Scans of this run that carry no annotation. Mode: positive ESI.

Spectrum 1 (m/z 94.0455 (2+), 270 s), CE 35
strong (>30%): 71.0297
medium (5-30%): 80.0350 82.5376
weak (<5%): 62.0245 100.0249

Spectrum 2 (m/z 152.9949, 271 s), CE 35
strong (>30%): 111.9687 129.0199 129.9791 130.0169
medium (5-30%): 70.9425 101.0255 102.0223 128.0196 147.0306 148.0274

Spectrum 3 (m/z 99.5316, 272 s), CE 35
strong (>30%): 87.0046
medium (5-30%): 56.9656 57.0455 72.9378 77.9994 88.0048 96.0098 97.0100
weak (<5%): 58.0660 71.0499

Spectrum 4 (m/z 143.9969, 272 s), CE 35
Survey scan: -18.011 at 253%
strong (>30%): 120.0238
medium (5-30%): 84.9601 97.0080 119.9879
weak (<5%): 78.9979 137.9982

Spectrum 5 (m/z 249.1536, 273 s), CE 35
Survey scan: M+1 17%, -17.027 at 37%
strong (>30%): 232.1269
medium (5-30%): 80.9484 141.0007 148.1057 161.0960 162.1216 231.1211
weak (<5%): 186.1215 204.1315 224.9281

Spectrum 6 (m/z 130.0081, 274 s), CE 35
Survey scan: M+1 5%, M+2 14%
strong (>30%): 97.0080 120.0238
medium (5-30%): 78.9976 88.9531 130.0083
weak (<5%): 55.9351 102.0135 125.0027

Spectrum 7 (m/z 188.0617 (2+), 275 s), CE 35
strong (>30%): 57.0706 231.9950 250.0056 255.0111
medium (5-30%): 105.9350 163.9401 165.0459 181.9510 218.9858 273.0211

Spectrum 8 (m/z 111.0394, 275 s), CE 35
strong (>30%): 87.0046
medium (5-30%): 77.9994 88.0048 96.0098 97.0100 100.0248 105.0036
weak (<5%): 68.9828 106.0151

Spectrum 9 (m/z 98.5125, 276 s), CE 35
strong (>30%): 56.9655
medium (5-30%): 87.0046

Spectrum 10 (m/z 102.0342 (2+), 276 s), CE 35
strong (>30%): 56.9655 67.5106 79.0185 88.0237
medium (5-30%): 58.5052 60.9584 70.0132 76.5158 78.9977 97.0080

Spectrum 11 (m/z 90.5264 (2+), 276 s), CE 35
strong (>30%): 56.9655 67.5106
medium (5-30%): 58.5053 76.5158 79.0185 87.0046 88.0237 113.9640 131.9743
weak (<5%): 70.0133

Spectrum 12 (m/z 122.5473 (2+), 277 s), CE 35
strong (>30%): 100.0248 118.0352
medium (5-30%): 82.0144 94.0657 219.5266
weak (<5%): 62.9298 68.9988 73.2760 80.0501 160.5714

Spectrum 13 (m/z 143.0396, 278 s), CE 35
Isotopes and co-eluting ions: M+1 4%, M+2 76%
strong (>30%): 113.9640 120.0238
medium (5-30%): 56.9430 72.9378 90.9482 102.0135 118.9675 119.9879 131.9744 137.9983

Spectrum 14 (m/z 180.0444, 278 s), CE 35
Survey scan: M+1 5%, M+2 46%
strong (>30%): 56.9655 57.0706 97.9919 155.9747
medium (5-30%): 102.9485 116.0021 128.9510 141.9592 146.9614 155.9332

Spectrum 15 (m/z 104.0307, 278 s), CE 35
strong (>30%): 62.9298
medium (5-30%): 58.0659 60.9584 81.0149 97.0080
weak (<5%): 60.0451 60.0815 61.0404 80.0165 90.0200

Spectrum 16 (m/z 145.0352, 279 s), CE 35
strong (>30%): 121.9663
medium (5-30%): 62.9298 103.9560 122.0194

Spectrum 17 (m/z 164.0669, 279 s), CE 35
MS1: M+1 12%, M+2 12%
strong (>30%): 100.0248 118.0351
medium (5-30%): 82.0144 105.0336 123.0406 139.9812
weak (<5%): 116.9665 122.0192 141.0507

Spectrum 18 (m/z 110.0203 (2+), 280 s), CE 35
strong (>30%): 87.0046
medium (5-30%): 67.0549 86.0069 96.0098 98.5125 100.0247 105.0037 113.9640 131.9745
weak (<5%): 118.0350

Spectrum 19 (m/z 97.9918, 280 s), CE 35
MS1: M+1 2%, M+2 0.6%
strong (>30%): 56.9655

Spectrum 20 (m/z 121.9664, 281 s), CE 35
strong (>30%): 54.9727 79.0548 80.0500 93.0703 94.0656 121.9662
medium (5-30%): 91.0549 98.9823

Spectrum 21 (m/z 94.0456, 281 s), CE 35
strong (>30%): 71.0298
medium (5-30%): 80.0350
weak (<5%): 62.0245

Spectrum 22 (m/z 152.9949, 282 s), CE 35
strong (>30%): 111.9687 129.0199 129.9791 130.0170
medium (5-30%): 70.9425 88.9529 101.0254 102.0223 147.0306 148.0275

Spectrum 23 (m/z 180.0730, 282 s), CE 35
strong (>30%): 56.9656 57.0707 97.9918 155.9747
medium (5-30%): 116.0022 128.9511 137.0144 138.0310 146.0197 174.9849

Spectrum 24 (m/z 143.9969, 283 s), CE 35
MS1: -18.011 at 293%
strong (>30%): 120.0239
medium (5-30%): 84.9603 97.0080 101.9503 102.0136 119.9876 137.9984
weak (<5%): 57.0861 127.0930

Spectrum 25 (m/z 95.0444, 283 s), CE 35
strong (>30%): 71.0298
medium (5-30%): 72.0286 80.0350
weak (<5%): 53.0393 62.0245 67.0550 81.0340

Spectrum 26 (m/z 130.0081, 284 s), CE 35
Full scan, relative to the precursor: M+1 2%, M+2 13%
strong (>30%): 97.0081 120.0238
medium (5-30%): 78.9977 88.9531 130.0082
weak (<5%): 55.9352 102.0135 125.0027

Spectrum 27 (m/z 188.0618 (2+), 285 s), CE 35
strong (>30%): 57.0707 231.9951 250.0056 255.0109
medium (5-30%): 137.0146 146.0197 163.9402 165.0457 174.0512 273.0220

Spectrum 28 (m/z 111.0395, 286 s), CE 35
strong (>30%): 87.0046
medium (5-30%): 88.0048 96.0098 97.0100 100.0248 105.0038
weak (<5%): 68.9829 77.9994 88.0237 106.0153

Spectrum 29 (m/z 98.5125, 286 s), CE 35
strong (>30%): 56.9655
medium (5-30%): 87.0046

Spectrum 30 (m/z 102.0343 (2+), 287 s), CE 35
strong (>30%): 56.9656 67.5106 79.0185 88.0237
medium (5-30%): 58.5053 60.9584 70.0133 76.5158 78.9976 97.0081

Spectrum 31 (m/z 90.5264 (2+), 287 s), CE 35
strong (>30%): 56.9656 67.5106 79.0185
medium (5-30%): 58.5053 76.5158 87.0046 88.0238 113.9640 131.9745
weak (<5%): 70.0133

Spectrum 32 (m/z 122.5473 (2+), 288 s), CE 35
strong (>30%): 100.0248 118.0351
medium (5-30%): 82.0144 94.0657 219.5218 219.5350
weak (<5%): 79.0549 85.7818 97.6944 108.9014

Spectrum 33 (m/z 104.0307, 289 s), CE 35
strong (>30%): 62.9298
medium (5-30%): 58.0659 60.9584 81.0149 90.0202 97.0080
weak (<5%): 60.0451 60.0816

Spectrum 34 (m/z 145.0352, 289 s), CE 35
strong (>30%): 121.9664
medium (5-30%): 62.9298 103.9560 122.0194

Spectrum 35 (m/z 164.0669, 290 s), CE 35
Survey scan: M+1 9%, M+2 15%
strong (>30%): 100.0248 118.0352
medium (5-30%): 82.0143 123.0406 139.9815
weak (<5%): 105.0339 107.0860 116.9666 122.0193 141.0509

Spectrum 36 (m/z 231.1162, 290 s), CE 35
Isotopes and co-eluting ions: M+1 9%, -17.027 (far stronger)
strong (>30%): 64.0304 71.9980 112.9739 142.9960 144.1112 145.1157 158.0275 201.0577

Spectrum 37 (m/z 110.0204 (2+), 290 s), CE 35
strong (>30%): 87.0046
medium (5-30%): 77.9994 86.0069 96.0098 98.5124 105.0038 113.9640 131.9744
weak (<5%): 67.0550 100.0249

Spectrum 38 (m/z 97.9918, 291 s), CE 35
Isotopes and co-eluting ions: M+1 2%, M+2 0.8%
strong (>30%): 56.9655

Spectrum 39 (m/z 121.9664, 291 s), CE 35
strong (>30%): 79.0549 80.0501 82.9837 93.0705 94.0657 112.8392 121.9666
medium (5-30%): 87.9139

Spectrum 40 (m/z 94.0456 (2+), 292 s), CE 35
strong (>30%): 71.0298 80.0350
medium (5-30%): 82.5377
weak (<5%): 62.0245 100.0249

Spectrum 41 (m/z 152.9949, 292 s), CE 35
strong (>30%): 111.9687 129.0200 129.9790 130.0170
medium (5-30%): 70.9425 88.9529 101.0255 102.0223 147.0307 148.0275

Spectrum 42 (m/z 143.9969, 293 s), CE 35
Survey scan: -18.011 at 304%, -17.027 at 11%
strong (>30%): 120.0238
medium (5-30%): 84.9602 97.0081 121.0278
weak (<5%): 61.0615 109.9496 131.1671

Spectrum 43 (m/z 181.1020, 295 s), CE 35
strong (>30%): 133.0841 134.0903 181.1019
medium (5-30%): 56.9655 57.0706 97.9917 111.9686 116.9721 135.0967 146.0197

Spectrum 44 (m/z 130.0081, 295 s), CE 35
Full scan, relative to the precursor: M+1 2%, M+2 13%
strong (>30%): 97.0081 120.0238
medium (5-30%): 78.9977 88.9531 130.0082
weak (<5%): 55.9352 125.0027

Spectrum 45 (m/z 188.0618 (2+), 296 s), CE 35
strong (>30%): 57.0706 231.9950 250.0056 255.0109
medium (5-30%): 163.9403 165.0455 174.0511 181.9509 216.8575 273.0213

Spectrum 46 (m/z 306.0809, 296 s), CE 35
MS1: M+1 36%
strong (>30%): 84.9603 220.9514 254.0636 272.0743
medium (5-30%): 102.9704 239.0753 255.0695 265.0544 273.0805 283.0650

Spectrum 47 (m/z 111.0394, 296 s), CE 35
strong (>30%): 87.0046
medium (5-30%): 77.9993 88.0048 96.0098 97.0099
weak (<5%): 69.0705 100.0248 105.0036

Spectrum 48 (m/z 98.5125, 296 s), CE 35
strong (>30%): 56.9656
medium (5-30%): 87.0046

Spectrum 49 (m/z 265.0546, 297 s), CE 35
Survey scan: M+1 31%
strong (>30%): 56.9655 84.9603 254.0638
medium (5-30%): 72.9604 102.9708 210.0737 223.0470 224.0529 253.0578 255.0698

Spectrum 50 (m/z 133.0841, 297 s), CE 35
strong (>30%): 133.0841
medium (5-30%): 90.9037 99.0038 122.0195
weak (<5%): 97.0080 104.0090 105.0670 105.0705 106.0735 108.9141

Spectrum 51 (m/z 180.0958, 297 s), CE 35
strong (>30%): 132.0778 133.0841 134.0903 135.0966 180.0955
medium (5-30%): 56.9655 97.9918 155.9747
weak (<5%): 57.0706 116.0020

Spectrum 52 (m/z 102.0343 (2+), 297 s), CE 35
strong (>30%): 56.9655 67.5106 79.0185 88.0237
medium (5-30%): 58.5053 60.9584 70.0133 76.5158 97.0081 97.0290

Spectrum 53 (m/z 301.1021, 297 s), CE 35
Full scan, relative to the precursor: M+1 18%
strong (>30%): 255.0699 273.0804
medium (5-30%): 56.9656 72.9603 211.0801 220.7427 224.0534 237.0592 254.0633 272.0746

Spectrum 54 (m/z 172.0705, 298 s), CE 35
strong (>30%): 137.0440 148.9771
medium (5-30%): 56.9656 88.9531 89.0715 128.0388 130.9666 134.0904 146.0493 148.0185

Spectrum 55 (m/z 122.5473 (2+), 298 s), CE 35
strong (>30%): 100.0248 118.0352
medium (5-30%): 82.0144 94.0657 222.7028
weak (<5%): 51.4241 141.0506 150.8842 169.0621 178.5471

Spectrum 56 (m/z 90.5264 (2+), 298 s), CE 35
strong (>30%): 56.9656 67.5106
medium (5-30%): 58.5054 76.5158 79.0185 87.0046 88.0237 113.9640 131.9743
weak (<5%): 70.0133

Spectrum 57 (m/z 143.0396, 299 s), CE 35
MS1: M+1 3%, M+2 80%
strong (>30%): 113.9640 120.0238
medium (5-30%): 56.9429 72.9378 90.9483 97.0080 100.0247 118.9675 131.9744 137.9983

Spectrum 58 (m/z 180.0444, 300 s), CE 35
strong (>30%): 132.0778 133.0840 134.0903
medium (5-30%): 56.9656 97.9918 135.0966 155.9747
weak (<5%): 57.0706 116.0019 155.9332

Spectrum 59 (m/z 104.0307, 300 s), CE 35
strong (>30%): 62.9298
medium (5-30%): 58.0659 60.9584 81.0149 90.0202 97.0080
weak (<5%): 56.9655 60.0451 62.0607 80.0163

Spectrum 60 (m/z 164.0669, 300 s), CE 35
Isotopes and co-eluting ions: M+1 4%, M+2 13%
strong (>30%): 100.0248 118.0352
medium (5-30%): 82.0144 105.0338 123.0406 139.9813
weak (<5%): 122.0195 134.0904 141.0509 141.0647

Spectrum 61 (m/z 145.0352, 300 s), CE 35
strong (>30%): 121.9664
medium (5-30%): 62.9298 103.9560 122.0195

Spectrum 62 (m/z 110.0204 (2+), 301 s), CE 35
strong (>30%): 87.0046
medium (5-30%): 77.9994 86.0070 96.0098 98.5125 105.0036 113.9640 131.9744
weak (<5%): 67.0550 86.5062

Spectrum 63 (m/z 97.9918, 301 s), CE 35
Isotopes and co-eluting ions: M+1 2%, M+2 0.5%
strong (>30%): 56.9655

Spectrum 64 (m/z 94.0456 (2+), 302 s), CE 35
strong (>30%): 71.0298
medium (5-30%): 80.0350 82.5377
weak (<5%): 62.0245 100.0248

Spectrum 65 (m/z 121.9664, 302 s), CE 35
strong (>30%): 93.0704 94.0656 121.9664
medium (5-30%): 57.9257

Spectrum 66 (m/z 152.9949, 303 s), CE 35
strong (>30%): 111.9687 129.0199 129.9791 130.0170
medium (5-30%): 70.9425 88.9529 101.0254 102.0224 147.0309 148.0275

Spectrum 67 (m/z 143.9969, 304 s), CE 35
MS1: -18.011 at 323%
strong (>30%): 120.0238
medium (5-30%): 84.9603 97.0079 102.0136 119.9878
weak (<5%): 126.0702

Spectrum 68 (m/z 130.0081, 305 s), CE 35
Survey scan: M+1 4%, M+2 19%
strong (>30%): 97.0081 120.0238
medium (5-30%): 78.9976 88.9531 130.0083
weak (<5%): 55.9352 102.0134 125.0028

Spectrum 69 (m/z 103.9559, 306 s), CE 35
strong (>30%): 58.0659 62.9298
medium (5-30%): 60.9584 78.9978 81.0149 97.0080
weak (<5%): 58.9615 60.0450 89.0217 90.0202

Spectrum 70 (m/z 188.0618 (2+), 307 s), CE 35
strong (>30%): 57.0706 231.9949 250.0056 255.0108
medium (5-30%): 146.0198 163.9402 165.0458 174.0511 181.9510 273.0214

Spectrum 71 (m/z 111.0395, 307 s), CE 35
strong (>30%): 87.0046
medium (5-30%): 77.9993 88.0047 96.0098 97.0100
weak (<5%): 79.0185 100.0247 105.0036 106.0152

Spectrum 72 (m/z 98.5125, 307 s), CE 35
strong (>30%): 56.9655
medium (5-30%): 87.0046

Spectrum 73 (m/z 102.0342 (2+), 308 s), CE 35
strong (>30%): 56.9655 67.5106 79.0185 88.0237
medium (5-30%): 58.5054 60.9584 70.0132 76.5158 78.9977 97.0081

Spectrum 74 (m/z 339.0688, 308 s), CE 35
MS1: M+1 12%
strong (>30%): 84.9603 316.0520
medium (5-30%): 102.9707 120.9811 288.0573 306.0678 334.0628
weak (<5%): 101.9392

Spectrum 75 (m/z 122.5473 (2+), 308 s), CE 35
strong (>30%): 100.0248 118.0352
medium (5-30%): 82.0144 94.0656 222.6955
weak (<5%): 59.0694 72.2751 75.1063 115.5713 159.2229

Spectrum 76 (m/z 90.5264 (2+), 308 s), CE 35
strong (>30%): 56.9655 67.5106
medium (5-30%): 58.5053 76.5158 79.0185 87.0046 88.0237 113.9640 131.9744
weak (<5%): 70.0132

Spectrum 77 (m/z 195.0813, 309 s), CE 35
strong (>30%): 58.0659 135.0441 195.0804
medium (5-30%): 136.0474
weak (<5%): 109.9589 138.0661 177.0704

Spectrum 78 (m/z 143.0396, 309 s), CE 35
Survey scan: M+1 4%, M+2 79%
strong (>30%): 113.9640 120.0239
medium (5-30%): 56.9430 72.9378 90.9483 97.0081 118.9675 119.9880 131.9744
weak (<5%): 137.9985

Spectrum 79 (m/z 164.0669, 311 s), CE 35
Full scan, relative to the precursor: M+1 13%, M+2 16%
strong (>30%): 100.0248 118.0351
medium (5-30%): 82.0144 105.0341 123.0404
weak (<5%): 116.9663 122.0194 139.9821 141.0505 164.0708

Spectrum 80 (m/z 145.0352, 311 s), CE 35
strong (>30%): 121.9663
medium (5-30%): 62.9298 103.9560 122.0194

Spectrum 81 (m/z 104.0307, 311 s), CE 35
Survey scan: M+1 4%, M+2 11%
strong (>30%): 58.0659 62.9298
medium (5-30%): 60.9584 81.0148 90.0201 97.0081
weak (<5%): 58.9615 60.0450 60.0814 78.9976

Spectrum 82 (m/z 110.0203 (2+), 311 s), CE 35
strong (>30%): 87.0046
medium (5-30%): 77.9994 86.0069 96.0098 98.5125 113.9640 131.9743 217.3230
weak (<5%): 67.0549 81.0705

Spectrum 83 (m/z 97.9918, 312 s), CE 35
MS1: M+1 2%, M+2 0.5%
strong (>30%): 56.9655

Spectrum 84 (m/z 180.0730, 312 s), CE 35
strong (>30%): 56.9656 97.9918 155.9748
medium (5-30%): 57.0707 102.9487 116.0021 128.9511 137.0146 137.9230 140.9512

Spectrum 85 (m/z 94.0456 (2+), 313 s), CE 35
strong (>30%): 71.0298
medium (5-30%): 80.0350 82.5377
weak (<5%): 62.0246 100.0249

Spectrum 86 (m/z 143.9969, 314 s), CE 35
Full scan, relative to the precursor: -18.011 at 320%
strong (>30%): 120.0238
medium (5-30%): 84.9602 97.0080 102.0134
weak (<5%): 88.0763 99.0419 101.9500 119.9880 120.0928 120.9652

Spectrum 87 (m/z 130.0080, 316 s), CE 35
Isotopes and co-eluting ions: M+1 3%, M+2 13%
strong (>30%): 97.0081 120.0238
medium (5-30%): 78.9977 88.9532 130.0082
weak (<5%): 55.9352 102.0135 125.0027

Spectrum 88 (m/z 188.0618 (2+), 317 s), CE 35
strong (>30%): 57.0706 231.9950 250.0056
medium (5-30%): 146.0197 163.9403 165.0456 174.0511 219.0253 255.0109 273.0215

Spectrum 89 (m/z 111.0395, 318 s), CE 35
strong (>30%): 87.0046
medium (5-30%): 88.0048 96.0098 97.0099
weak (<5%): 68.9829 77.9993 100.0248 105.0037

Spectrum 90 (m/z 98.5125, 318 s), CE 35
strong (>30%): 56.9655
medium (5-30%): 87.0046

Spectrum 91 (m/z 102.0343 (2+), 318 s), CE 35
strong (>30%): 56.9655 67.5106 79.0185 88.0237
medium (5-30%): 58.5054 60.9584 70.0132 76.5158 78.9978 97.0080

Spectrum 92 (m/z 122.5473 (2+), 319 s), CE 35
strong (>30%): 100.0248 118.0352
medium (5-30%): 82.0144 94.0657 222.6900
weak (<5%): 52.2617 55.4058 74.3780 86.3647 91.5191

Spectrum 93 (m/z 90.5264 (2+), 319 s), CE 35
strong (>30%): 56.9655
medium (5-30%): 58.5054 67.5106 76.5158 79.0184 87.0046 88.0237 113.9639 131.9742
weak (<5%): 72.0813

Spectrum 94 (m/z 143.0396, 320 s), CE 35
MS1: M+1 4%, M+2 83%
strong (>30%): 113.9640 120.0238
medium (5-30%): 56.9430 72.9378 90.9482 97.0082 118.9677 119.9880 131.9744 137.9981

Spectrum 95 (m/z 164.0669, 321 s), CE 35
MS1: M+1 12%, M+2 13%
strong (>30%): 100.0248 118.0352
medium (5-30%): 82.0144 105.0338 123.0406 139.9816
weak (<5%): 122.0192 141.0507 164.0704

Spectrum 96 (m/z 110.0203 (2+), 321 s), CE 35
strong (>30%): 87.0046
medium (5-30%): 77.9993 86.0070 96.0098 98.5124 113.9640 131.9743 219.1121
weak (<5%): 67.0549 105.0033

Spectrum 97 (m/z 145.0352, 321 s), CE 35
strong (>30%): 121.9663
medium (5-30%): 62.9298 103.9560 122.0194

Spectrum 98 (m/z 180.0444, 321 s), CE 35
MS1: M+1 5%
strong (>30%): 56.9656 97.9918 155.9747
medium (5-30%): 57.0707 102.9487 116.0024 128.9512 137.0147 137.9642 155.9338

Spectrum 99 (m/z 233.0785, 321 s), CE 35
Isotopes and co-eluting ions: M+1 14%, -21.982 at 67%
strong (>30%): 208.9549 226.9656
medium (5-30%): 56.0358 74.9951 174.1280 214.0045 233.0781

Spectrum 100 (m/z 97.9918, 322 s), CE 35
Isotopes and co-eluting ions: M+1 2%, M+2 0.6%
strong (>30%): 56.9655

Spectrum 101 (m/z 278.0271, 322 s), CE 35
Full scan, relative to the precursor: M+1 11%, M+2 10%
strong (>30%): 231.9951 250.0057
medium (5-30%): 212.8703 213.9845 220.2725 230.8811 248.8918
weak (<5%): 84.9603 255.0107 268.0167

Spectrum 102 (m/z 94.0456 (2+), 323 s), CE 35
strong (>30%): 71.0298
medium (5-30%): 80.0350 82.5377
weak (<5%): 62.0245 100.0248

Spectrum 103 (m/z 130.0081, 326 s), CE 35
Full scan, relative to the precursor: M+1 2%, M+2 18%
strong (>30%): 97.0081 120.0239
medium (5-30%): 78.9977 88.9532 130.0085
weak (<5%): 55.9351 125.0027

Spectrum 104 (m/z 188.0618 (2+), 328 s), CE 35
strong (>30%): 57.0707 231.9952 250.0056 255.0111
medium (5-30%): 146.0198 163.9402 165.0456 181.9507 219.2856 273.0214

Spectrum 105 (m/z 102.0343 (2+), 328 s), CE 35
strong (>30%): 56.9655 67.5106 79.0185 88.0237
medium (5-30%): 58.5054 60.9584 70.0133 76.5158 97.0080 97.0287

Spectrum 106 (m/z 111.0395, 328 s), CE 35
strong (>30%): 87.0046
medium (5-30%): 77.9994 88.0048 96.0098 97.0100
weak (<5%): 79.0185 105.0036

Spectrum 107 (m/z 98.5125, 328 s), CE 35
strong (>30%): 56.9655
medium (5-30%): 87.0046

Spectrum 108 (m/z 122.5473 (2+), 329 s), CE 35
strong (>30%): 100.0248 118.0352
medium (5-30%): 82.0144 94.0657 222.6962
weak (<5%): 71.9393 104.3167 114.9452 152.8936 154.8027

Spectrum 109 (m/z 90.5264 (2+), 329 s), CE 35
strong (>30%): 56.9656 67.5106
medium (5-30%): 58.5054 76.5158 79.0185 87.0047 88.0237 113.9640
weak (<5%): 70.0133 131.9744

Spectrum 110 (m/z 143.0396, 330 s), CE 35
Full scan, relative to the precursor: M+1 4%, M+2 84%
strong (>30%): 113.9641 120.0239
medium (5-30%): 72.9378 97.0081 102.0133 118.9675 119.9878 131.9744
weak (<5%): 56.9430 137.9982

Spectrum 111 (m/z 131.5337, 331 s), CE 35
strong (>30%): 99.0037 122.0195 125.9611
medium (5-30%): 71.9300 72.9379 89.9404 90.9038 97.0081 107.9508
weak (<5%): 121.0271

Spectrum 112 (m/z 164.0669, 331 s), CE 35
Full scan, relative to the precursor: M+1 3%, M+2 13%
strong (>30%): 100.0248 118.0352
medium (5-30%): 82.0144 123.0405 139.9815
weak (<5%): 105.0339 116.9666 122.0196 139.9874 141.0510

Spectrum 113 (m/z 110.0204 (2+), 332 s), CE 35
strong (>30%): 87.0046
medium (5-30%): 77.9994 86.0069 96.0098 98.5125 113.9640 131.9743 219.3839
weak (<5%): 67.0549 105.0035

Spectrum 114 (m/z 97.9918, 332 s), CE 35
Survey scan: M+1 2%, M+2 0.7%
strong (>30%): 56.9655

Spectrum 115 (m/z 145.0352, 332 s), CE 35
strong (>30%): 121.9663
medium (5-30%): 62.9298 103.9560 122.0194

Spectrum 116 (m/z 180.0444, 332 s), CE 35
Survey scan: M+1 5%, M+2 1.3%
strong (>30%): 56.9656 97.9918 155.9747
medium (5-30%): 57.0707 96.9382 102.9485 116.0022 128.9510 133.0841 140.9512

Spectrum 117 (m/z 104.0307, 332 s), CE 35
strong (>30%): 58.0659 62.9298
medium (5-30%): 60.9585 81.0150 90.0201 97.0081
weak (<5%): 58.9615 60.0816 78.9977 80.0164

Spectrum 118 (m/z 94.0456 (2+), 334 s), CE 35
strong (>30%): 71.0298
medium (5-30%): 62.0246 80.0350 82.5377
weak (<5%): 100.0249

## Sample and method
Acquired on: Thermo Q Exactive HF hybrid Orbitrap
Study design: Particulate metabolites were measured in surface seawater near the Hawaiian coast during a volcanic eruption. Stations differ in impact from lava-driven upwelling, with one station inside a phytoplankton bloom and another oligotrophic. The study asks how community metabolism differs between them.
This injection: run type: pooled QC; material: Phytoplankton
Project: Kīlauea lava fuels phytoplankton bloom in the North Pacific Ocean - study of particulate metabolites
